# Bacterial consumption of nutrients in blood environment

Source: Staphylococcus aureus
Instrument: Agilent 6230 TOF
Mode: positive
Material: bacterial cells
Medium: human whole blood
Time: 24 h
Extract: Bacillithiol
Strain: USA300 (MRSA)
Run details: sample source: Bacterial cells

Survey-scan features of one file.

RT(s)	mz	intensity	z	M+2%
228	223.151	1.6e4	-	-
229	487.364	2.6e4	-	-
229	473.348	1.6e4	-	-
229	476.338	1.4e4	-	-
229	142.108	1.0e4	-	-
230	837.346	1.4e4	-	-
230	575.417	1.3e4	-	-
230	609.093	9.9e3	-	-
231	629.298	1.2e4	-	-
231	619.440	9.4e3	-	-
232	245.096	4.2e4	-	-
232	96.044	3.9e4	-	-
232	385.296	1.8e4	-	-
232	374.255	1.8e4	-	-
232	308.102	1.7e4	-	-
232	413.316	1.4e4	-	-
232	415.300	8.9e3	-	-
232	166.104	8.5e3	-	-
232	496.420	8.4e3	-	-
232	189.060	8.3e3	-	-
233	318.191	4.9e4	-	-
233	267.082	4.0e4	-	-
233	429.322	2.4e4	-	-
233	615.081	1.7e4	-	-
233	713.094	1.6e4	-	-
233	369.262	1.1e4	-	-
233	658.512	9.5e3	-	-
233	406.385	9.5e3	-	-
233	330.215	7.8e3	-	-
234	283.054	2.7e4	1	-
234	614.488	1.4e4	-	-
234	365.170	1.2e4	-	-
234	135.116	1.1e4	-	-
234	280.164	1.0e4	-	-
234	882.280	7.7e3	-	-
235	444.343	1.6e4	-	-
236	350.062	2.1e4	-	-
236	387.005	1.9e4	-	-
236	458.377	1.1e4	-	-
236	882.363	7.7e3	-	-
237	408.350	1.0e4	-	-
237	178.059	9.7e3	-	-
237	405.118	7.9e3	-	-
238	140.026	8.9e3	-	-
239	847.552	5.0e4	1	15
239	476.341	1.4e4	-	-
239	195.124	1.2e4	-	-
239	366.158	8.7e3	-	-
239	197.157	8.2e3	-	-
239	600.473	7.8e3	-	-
240	830.569	1.1e4	1	-
241	319.237	1.1e4	-	-
241	339.209	1.0e4	-	-
241	620.412	1.0e4	-	-
241	154.123	9.2e3	-	-
241	825.571	8.4e3	-	-
242	881.279	1.7e4	-	-
242	754.182	1.2e4	-	-
242	732.200	9.9e3	-	-
242	702.536	8.1e3	-	-
243	422.228	2.7e4	-	-
243	538.374	1.9e4	-	-
243	222.109	1.4e4	-	-
243	789.276	1.4e4	-	-
243	300.285	1.2e4	-	-
243	165.113	1.2e4	-	-
243	526.096	8.1e3	-	-
243	443.207	7.7e3	-	-
244	428.376	4.3e4	-	-
244	164.040	1.9e4	-	-
244	539.364	8.2e3	-	-
244	169.099	8.0e3	-	-
245	448.346	4.1e4	1	-
245	427.365	4.1e4	-	-
245	697.104	1.7e4	-	-
245	474.353	9.1e3	-	-
245	402.328	8.3e3	-	-
245	297.288	8.2e3	-	-
246	450.364	1.8e4	-	-
246	429.373	1.6e4	-	-
246	452.385	1.3e4	-	-
246	673.321	9.2e3	-	-
246	481.273	8.9e3	-	-
246	454.389	7.8e3	-	-
247	527.159	1.8e4	-	-
247	575.486	1.2e4	-	-
247	283.052	1.2e4	-	-
247	235.146	1.1e4	-	-
247	339.205	1.0e4	-	-
247	372.304	9.3e3	-	-
248	99.091	2.1e4	-	-
248	128.073	1.5e4	-	-
248	125.077	1.2e4	-	-
248	414.337	7.7e3	-	-
249	806.570	4.0e4	1	-
249	808.583	2.4e4	1	-
249	385.299	1.9e4	-	-
249	168.123	1.8e4	-	-
249	408.342	1.0e4	-	-
249	539.374	9.0e3	-	-
